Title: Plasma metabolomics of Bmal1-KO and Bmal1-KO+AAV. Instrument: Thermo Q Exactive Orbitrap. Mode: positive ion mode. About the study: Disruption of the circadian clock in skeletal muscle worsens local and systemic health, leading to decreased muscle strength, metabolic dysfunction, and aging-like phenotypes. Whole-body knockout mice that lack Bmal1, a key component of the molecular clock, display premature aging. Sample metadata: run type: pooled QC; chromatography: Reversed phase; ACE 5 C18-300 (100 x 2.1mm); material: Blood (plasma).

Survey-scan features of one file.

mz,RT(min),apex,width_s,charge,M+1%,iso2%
108.518,7.19,1.4e5,22,-,-,-
98.014,7.19,1.4e5,3,-,-,-
109.515,7.19,5.7e4,25,-,-,-
89.071,7.19,4.1e4,45,-,-,-
100.014,7.19,3.5e4,2,-,-,-
230.139,7.19,6.5e4,7,-,-,-
199.029,7.19,4.9e4,44,-,-,-
261.130,7.20,3.1e5,3,1,11,-
256.175,7.20,1.6e5,3,1,12,-
169.046,7.21,3.2e4,16,-,-,-
262.164,7.22,6.2e4,44,-,-,-
176.971,7.23,2.3e5,44,-,-,-
111.044,7.23,1.1e5,64,-,-,-
122.547,7.26,2.3e5,1,-,-,-
162.998,7.30,1.2e5,84,-,-,-
122.547,7.32,1.1e5,1,-,-,-
275.109,7.34,5.2e4,4,-,-,-
298.185,7.34,6.6e4,4,-,-,-
253.127,7.34,4.2e4,3,-,-,-
229.141,7.38,3.7e4,7,-,-,-
194.117,7.38,2.6e5,6,-,-,-
217.097,7.39,2.9e4,2,-,-,-
244.061,7.41,3.6e4,2,-,-,-
204.138,7.42,4.6e4,48,-,-,-
109.023,7.42,3.8e4,8,-,-,-
341.027,7.43,6.3e4,3,-,-,-
297.063,7.43,5.8e4,3,-,-,-
106.037,7.43,3.5e4,2,-,-,-
342.121,7.43,3.5e4,2,-,-,-
381.015,7.43,3.1e4,3,-,-,-
219.049,7.43,3.0e4,2,-,-,-
279.052,7.43,2.1e5,2,1,10,-
188.522,7.43,1.5e5,2,2,13,-
87.027,7.43,9.8e4,3,-,-,-
349.974,7.43,6.5e4,3,1,36,-
335.019,7.43,6.2e4,2,-,-,-
272.007,7.43,5.0e4,2,-,-,-
261.042,7.43,3.7e4,2,-,-,-
115.123,7.43,3.2e4,45,-,-,-
277.990,7.43,3.2e4,3,-,-,-
177.014,7.44,1.6e5,3,2,13,-
257.146,7.44,1.3e5,3,-,-,-
199.127,7.44,8.6e4,5,2,24,-
129.054,7.48,6.6e4,21,-,-,-
225.109,7.48,4.4e4,14,-,-,-
206.135,7.48,5.6e4,4,2,28,-
283.174,7.50,3.0e5,3,1,14,-
305.156,7.50,1.9e5,2,1,14,-
328.232,7.50,1.8e5,3,1,15,-
615.099,7.51,7.4e4,1,1,22,-
367.026,7.51,4.6e4,3,-,-,-
464.065,7.51,3.7e4,2,-,-,-
197.508,7.51,3.6e4,3,-,-,-
178.011,7.51,2.8e4,3,-,-,-
273.039,7.52,3.4e5,2,1,12,-
335.020,7.52,2.8e5,2,1,10,11
87.027,7.52,2.1e5,2,-,-,-
349.974,7.52,1.8e5,3,1,34,-
169.025,7.52,1.6e5,3,2,20,-
342.121,7.52,1.3e5,2,-,-,-
341.027,7.52,1.2e5,3,1,14,-
198.120,7.52,1.1e5,10,2,29,-
297.063,7.52,1.0e5,1,-,-,-
219.049,7.52,9.5e4,2,-,-,-
289.013,7.52,9.0e4,1,-,-,-
261.042,7.52,8.2e4,2,-,-,-
296.115,7.52,7.2e4,2,-,-,-
305.985,7.52,6.9e4,3,-,-,-
185.000,7.52,6.1e4,2,-,-,-
436.341,7.52,5.8e4,43,1,34,-
280.084,7.52,5.7e4,2,-,-,-
186.019,7.52,5.6e4,1,-,-,-
321.021,7.52,5.5e4,3,-,-,-
259.979,7.52,5.1e4,3,-,-,-
631.066,7.52,4.9e4,2,-,-,-
106.036,7.52,4.7e4,3,-,-,-
316.037,7.52,4.3e4,2,-,-,-
646.030,7.52,4.0e4,2,-,-,-
637.082,7.52,3.8e4,2,-,-,-
617.076,7.52,3.7e4,2,-,-,-
527.037,7.52,3.5e4,2,-,-,-
186.000,7.52,3.1e4,3,-,-,-
154.011,7.52,2.9e4,3,-,-,-
268.084,7.52,1.4e5,3,1,12,-
180.533,7.52,1.1e5,3,2,28,-
168.008,7.52,7.6e4,2,-,-,-
155.070,7.52,5.5e4,48,-,-,-
129.055,7.52,4.8e4,4,-,-,-
257.146,7.54,1.0e5,4,-,-,-
218.066,7.54,1.5e5,7,1,11,9
244.972,7.56,3.3e4,3,-,-,-
137.009,7.57,1.3e5,2,-,-,-
221.006,7.57,6.6e4,2,-,-,-
122.547,7.57,9.9e4,1,-,-,-
113.107,7.57,4.6e4,45,-,-,-
208.133,7.59,4.0e4,5,-,-,-
276.069,7.59,1.4e5,2,1,11,-
254.087,7.59,1.0e5,2,-,-,-
163.132,7.59,5.8e4,64,-,-,-
292.043,7.59,3.4e4,2,-,-,-
181.083,7.60,7.8e4,30,-,-,-
112.018,7.61,2.2e5,17,-,-,-
104.107,7.61,7.5e4,2,-,-,-
109.522,7.61,6.7e4,4,-,-,-
90.507,7.61,4.4e4,22,-,-,-
186.980,7.61,4.0e4,15,-,-,-
161.969,7.61,3.0e4,7,-,-,-
229.113,7.62,1.8e5,2,1,14,-
207.131,7.62,1.2e5,2,-,-,-
314.180,7.62,6.8e4,3,1,16,-
113.017,7.62,3.5e4,7,-,-,-
113.096,7.62,2.1e5,3,1,8,-
245.087,7.62,1.4e5,2,1,15,-
122.547,7.62,1.0e5,1,-,-,-
319.135,7.62,4.4e4,3,-,-,-
342.211,7.63,5.3e4,3,-,-,-
119.013,7.63,4.0e4,17,-,-,-
297.153,7.63,3.6e4,3,-,-,-
101.528,7.65,4.2e4,43,-,-,-
122.547,7.65,1.2e5,2,-,-,-
136.112,7.65,3.6e4,10,-,-,-
89.079,7.65,3.3e4,46,-,-,-
227.125,7.67,2.8e4,6,-,-,-
73.532,7.69,7.4e4,44,-,-,-
129.052,7.70,9.3e4,14,-,-,-
183.114,7.70,3.4e4,9,-,-,-
213.111,7.70,2.9e4,16,-,-,-
149.117,7.71,5.4e4,12,-,-,-
327.200,7.71,1.5e5,2,1,17,-
349.182,7.71,1.1e5,2,1,14,-
372.258,7.71,9.8e4,2,1,20,-
197.078,7.74,4.3e4,13,-,-,-
187.125,7.74,2.8e4,2,-,-,-
195.100,7.76,5.1e4,13,-,-,-
215.125,7.77,5.0e4,4,-,-,-
185.116,7.77,4.9e4,25,-,-,-
173.030,7.77,4.1e4,43,-,-,-
171.034,7.77,3.0e4,44,-,-,-
122.547,7.78,3.2e5,1,-,-,-
257.146,7.78,1.5e5,1,-,-,-
102.536,7.78,1.4e5,10,-,-,-
92.523,7.78,5.6e4,17,-,-,-
149.059,7.78,5.2e4,72,-,-,-
211.095,7.78,4.2e4,60,-,-,-
158.154,7.78,4.2e4,318,-,-,-
167.070,7.78,4.1e4,12,-,-,-
189.148,7.78,4.1e4,2,-,-,-
104.030,7.78,3.7e4,6,-,-,-
169.997,7.78,3.0e4,43,-,-,-
83.038,7.78,1.3e5,46,-,-,-
141.071,7.78,7.4e4,16,-,-,-
223.095,7.78,5.5e4,18,-,-,-
141.063,7.78,3.9e4,1,-,-,-
174.112,7.78,3.8e4,7,-,-,-
213.184,7.78,3.3e4,1,-,-,-
100.030,7.78,2.8e4,44,-,-,-
81.521,7.78,2.4e5,27,-,-,-
75.030,7.78,1.9e5,1,-,-,-
253.179,7.78,1.1e5,321,-,-,-
91.543,7.78,5.7e4,16,-,-,-
253.084,7.79,7.9e4,3,-,-,-
70.013,7.79,2.3e5,4,-,-,-
100.011,7.79,1.5e5,82,-,-,-
102.013,7.79,1.2e5,2,-,-,-
232.106,7.79,9.7e4,1,-,-,-
154.990,7.79,9.4e4,77,-,-,-
195.993,7.79,8.5e4,45,-,-,-
131.071,7.79,1.7e5,1,-,-,-
153.054,7.79,1.2e5,4,-,-,-
144.043,7.79,9.4e4,2,-,-,-
248.068,7.80,2.7e5,3,-,-,-
117.066,7.80,2.4e5,2,-,-,-
276.090,7.80,1.2e5,2,-,-,-
120.078,7.80,9.4e4,2,-,-,-
78.044,7.80,6.0e4,1,-,-,-
352.191,7.80,1.9e5,2,-,-,-
660.277,7.80,1.3e5,2,-,-,-
77.038,7.80,6.0e4,2,-,-,-
453.170,7.80,5.1e4,4,-,-,-
79.051,7.80,3.8e4,3,-,-,-
172.072,7.80,2.4e5,2,-,-,-
414.216,7.80,2.2e5,2,-,-,-
292.068,7.80,2.1e5,3,-,-,-
222.094,7.80,1.4e5,2,-,-,-
148.096,7.80,4.2e4,388,-,-,-
234.132,7.81,3.0e5,2,-,-,-
229.091,7.81,2.9e5,3,-,-,-
207.802,7.81,2.2e5,2,-,-,-
240.104,7.81,2.2e5,2,-,-,-
145.084,7.81,2.1e5,2,-,-,-
146.060,7.81,2.0e5,2,-,-,-
243.052,7.81,1.7e5,3,-,-,-
224.128,7.81,1.3e5,4,-,-,-
184.106,7.81,1.3e5,1,-,-,-
207.609,7.81,1.1e5,2,-,-,-
481.169,7.81,1.1e5,1,-,-,-
159.091,7.81,2.6e5,2,-,-,-
130.065,7.81,2.0e5,2,-,-,-
161.103,7.81,1.8e5,2,-,-,-
84.960,7.81,6.6e4,56,-,-,-
164.561,7.81,6.1e4,2,-,-,-
144.081,7.81,5.9e4,5,-,-,-
151.035,7.81,2.9e5,367,1,18,-
148.069,7.81,2.8e5,2,-,-,-
286.110,7.81,2.5e5,2,-,-,-
198.595,7.81,1.4e5,1,-,-,-
215.104,7.81,9.2e4,2,-,-,-
123.040,7.82,1.5e5,7,-,-,-
194.117,7.82,1.1e5,54,-,-,-
91.543,7.82,9.1e4,1,-,-,-
135.096,7.82,1.0e5,3,-,-,-
164.097,7.82,9.1e4,3,-,-,-
195.993,7.83,9.2e4,169,-,-,-
220.181,7.83,8.1e4,336,-,-,-
145.035,7.83,2.4e5,210,-,-,-
308.091,7.83,1.3e5,1,-,-,-
185.983,7.83,5.4e4,3,-,-,-
222.112,7.83,4.9e4,3,-,-,-
199.095,7.83,4.8e4,3,-,-,-
116.053,7.83,4.7e4,43,-,-,-
169.997,7.83,4.3e4,4,-,-,-
217.050,7.83,2.0e5,2,-,-,-
177.058,7.83,1.4e5,2,-,-,-
141.063,7.83,6.3e4,2,-,-,-
167.037,7.83,5.8e4,10,-,-,-
90.507,7.83,5.1e4,5,-,-,-
445.119,7.83,3.5e4,111,-,-,-
174.112,7.83,3.3e4,11,-,-,-
149.059,7.84,5.3e4,13,-,-,-
195.062,7.84,4.3e4,1,-,-,-
122.060,7.84,3.2e4,295,-,-,-
117.139,7.84,3.0e4,35,-,-,-
197.992,7.84,2.9e4,6,-,-,-
114.971,7.84,2.9e4,1,-,-,-
236.094,7.84,1.9e5,2,1,10,-
189.148,7.84,1.5e5,3,1,13,-
358.205,7.84,9.4e4,2,-,-,-
149.117,7.84,4.0e4,22,-,-,-
363.161,7.84,3.6e4,2,-,-,-
198.119,7.84,3.4e4,2,-,-,-
139.038,7.84,3.2e4,53,-,-,-
88.024,7.85,3.1e5,52,-,-,-
257.146,7.85,1.6e5,2,-,-,-
215.125,7.85,9.3e4,7,-,-,-
73.065,7.85,4.8e4,181,-,-,-
238.200,7.85,4.7e4,6,-,-,-
158.040,7.85,6.6e4,12,-,-,-
193.143,7.85,5.2e4,7,-,-,-
157.045,7.85,4.9e4,12,-,-,-
173.030,7.85,5.0e4,164,-,-,-
139.042,7.85,4.4e4,39,-,-,-
140.951,7.85,3.9e4,59,-,-,-
97.029,7.86,7.5e4,91,-,-,-
199.029,7.86,5.1e4,89,-,-,-
258.076,7.86,4.9e4,2,-,-,-
87.004,7.86,3.2e4,23,-,-,-
197.068,7.86,3.1e4,2,-,-,-
150.014,7.86,5.3e4,100,-,-,-
98.984,7.87,3.2e4,55,-,-,-
100.025,7.88,2.9e4,91,-,-,-
72.081,7.88,1.0e5,90,-,-,-
393.208,7.89,5.8e4,3,1,19,-
248.094,7.89,4.4e4,3,-,-,-
179.068,7.89,2.8e4,10,-,-,-
388.253,7.90,3.3e5,3,1,18,-
371.226,7.90,8.0e4,3,1,18,-
131.974,7.90,3.3e4,50,-,-,-
148.018,7.90,7.3e4,54,-,-,-
416.284,7.90,3.7e4,2,-,-,-
198.001,7.91,4.5e4,51,-,-,-
115.123,7.91,2.9e4,64,-,-,-
176.013,7.92,6.2e4,54,-,-,-
200.972,7.95,5.6e4,38,-,-,-
172.996,7.95,3.1e4,14,-,-,-
74.097,7.95,5.4e4,96,-,-,-
294.100,7.95,3.1e4,3,-,-,-
172.977,7.96,4.2e4,72,-,-,-
85.065,7.97,5.5e4,420,-,-,-
236.094,7.97,3.4e4,3,-,-,-
258.076,7.98,3.5e4,3,-,-,-
239.125,7.99,5.9e4,5,-,-,-
248.094,8.00,1.1e5,2,1,10,-
270.076,8.00,5.9e4,2,-,-,-
208.132,8.01,4.4e4,3,-,-,-
109.515,8.01,3.9e4,36,-,-,-
258.113,8.02,1.1e5,2,1,10,-
402.232,8.02,6.8e4,3,-,-,-
236.131,8.02,1.1e5,2,1,13,-
105.037,8.03,2.8e5,15,1,5,8
171.137,8.03,2.5e5,14,-,-,-
158.096,8.03,7.1e4,7,-,-,-
209.066,8.04,2.4e5,3,1,9,10
272.134,8.04,1.3e5,3,1,11,-
265.032,8.04,1.1e5,3,-,-,-
181.035,8.04,2.9e4,2,-,-,-
432.279,8.05,2.5e5,2,1,21,-
415.252,8.05,5.9e4,2,-,-,-
437.235,8.05,4.2e4,2,-,-,-
189.148,8.05,2.0e5,10,1,10,-
143.070,8.05,9.1e4,14,-,-,-
217.050,8.06,2.8e5,2,1,8,6
147.055,8.06,6.9e4,2,-,-,-
125.060,8.07,1.3e5,35,-,-,-
149.063,8.07,1.3e5,2,-,-,-
201.124,8.07,7.3e4,2,-,-,-
157.053,8.07,4.0e4,2,-,-,-
212.094,8.07,3.8e4,2,-,-,-
108.518,8.08,7.8e4,29,-,-,-
371.100,8.08,7.4e4,54,-,-,-
209.078,8.08,7.0e4,7,-,-,-
159.557,8.08,3.7e4,3,-,-,-
323.085,8.08,3.7e4,2,-,-,-
168.562,8.08,3.0e5,2,2,16,-
180.070,8.08,2.3e5,2,2,14,-
197.100,8.08,2.0e5,2,-,-,-
172.080,8.08,5.4e4,1,-,-,-
413.265,8.08,5.1e4,5,1,33,-
160.573,8.08,4.0e4,2,-,-,-
82.014,8.08,3.2e4,105,-,-,-
128.971,8.08,3.1e4,13,-,-,-
127.039,8.08,3.0e4,62,-,-,-
211.130,8.08,2.0e5,11,1,12,-
232.153,8.08,5.3e4,12,-,-,-
138.066,8.08,4.8e4,2,-,-,-
229.607,8.08,4.5e4,2,-,-,-
246.169,8.08,3.5e4,8,-,-,-
315.032,8.08,3.0e4,2,-,-,-
307.107,8.08,2.9e4,2,-,-,-
229.103,8.09,6.0e4,2,-,-,-
79.018,8.09,2.9e5,65,-,-,-
122.547,8.10,2.6e5,1,-,-,-
204.123,8.10,4.7e4,14,-,-,-
173.153,8.10,1.1e5,3,1,12,-
213.146,8.10,8.0e4,4,-,-,-
97.515,8.10,5.4e4,70,-,-,-
119.013,8.11,4.9e4,177,-,-,-
216.138,8.11,1.1e5,3,1,17,-
247.107,8.12,4.5e4,2,-,-,-
214.618,8.13,3.1e4,2,-,-,-
206.105,8.13,4.7e4,2,-,-,-
206.608,8.13,2.9e4,2,-,-,-
215.121,8.13,2.9e4,2,-,-,-
218.100,8.16,4.1e4,2,-,-,-
446.258,8.16,4.0e4,2,-,-,-
476.306,8.18,1.8e5,2,1,23,-
459.279,8.18,3.5e4,2,-,-,-
136.112,8.18,3.3e4,6,-,-,-
481.261,8.18,3.0e4,2,-,-,-
247.107,8.19,1.4e5,2,1,15,-
131.533,8.19,4.0e4,3,-,-,-
253.141,8.20,5.3e4,9,-,-,-
269.137,8.23,4.0e4,8,-,-,-
167.033,8.26,5.9e4,8,-,-,-
90.507,8.28,4.4e4,29,-,-,-
150.026,8.28,3.3e4,11,-,-,-
211.130,8.29,1.6e5,4,1,15,-
197.078,8.29,7.2e4,18,-,-,-
144.080,8.29,5.6e4,2,-,-,-
146.093,8.29,4.5e4,2,-,-,-
287.088,8.29,4.0e4,7,-,-,-
520.332,8.30,1.2e5,2,1,28,-
172.141,8.30,2.9e4,4,-,-,-
271.115,8.30,4.1e4,7,-,-,-
114.073,8.32,3.5e5,5,-,-,-
115.075,8.32,2.6e5,418,-,-,-
107.086,8.32,6.1e4,261,-,-,-
255.156,8.33,4.7e4,6,-,-,-
211.169,8.34,7.1e4,4,-,-,-
269.172,8.34,6.8e4,3,1,19,-
229.096,8.37,2.2e5,2,1,16,-
257.172,8.38,3.6e4,3,-,-,-
169.086,8.38,2.1e5,9,-,-,-
206.608,8.39,4.0e4,2,-,-,-
206.105,8.40,4.7e4,2,-,-,-
214.618,8.40,3.4e4,3,-,-,-
564.358,8.40,6.6e4,3,1,30,-
215.122,8.40,3.1e4,2,-,-,-
131.533,8.41,4.7e4,2,-,-,-
234.131,8.42,3.3e5,3,1,16,-
292.097,8.42,1.5e5,2,1,18,-
270.115,8.42,1.2e5,2,-,-,-
308.071,8.42,6.0e4,2,-,-,-
158.096,8.42,3.6e4,3,-,-,-
342.084,8.42,2.1e5,2,1,14,-
73.029,8.42,4.0e4,3,-,-,-
401.092,8.42,3.1e4,5,-,-,-
133.032,8.43,1.1e5,2,-,-,-
347.040,8.43,8.8e4,3,-,-,-
279.052,8.43,4.1e4,2,-,-,-
170.117,8.44,5.6e4,3,-,-,-
188.128,8.44,3.9e4,5,-,-,-
269.135,8.44,4.5e4,5,-,-,-
90.507,8.46,3.9e4,7,-,-,-
202.144,8.46,1.6e5,3,-,-,-
211.094,8.47,8.2e4,19,-,-,-
131.533,8.47,5.1e4,1,-,-,-
199.095,8.48,4.2e4,29,-,-,-
608.384,8.49,3.7e4,2,-,-,-
90.507,8.53,4.4e4,9,-,-,-
129.052,8.53,9.1e4,52,-,-,-
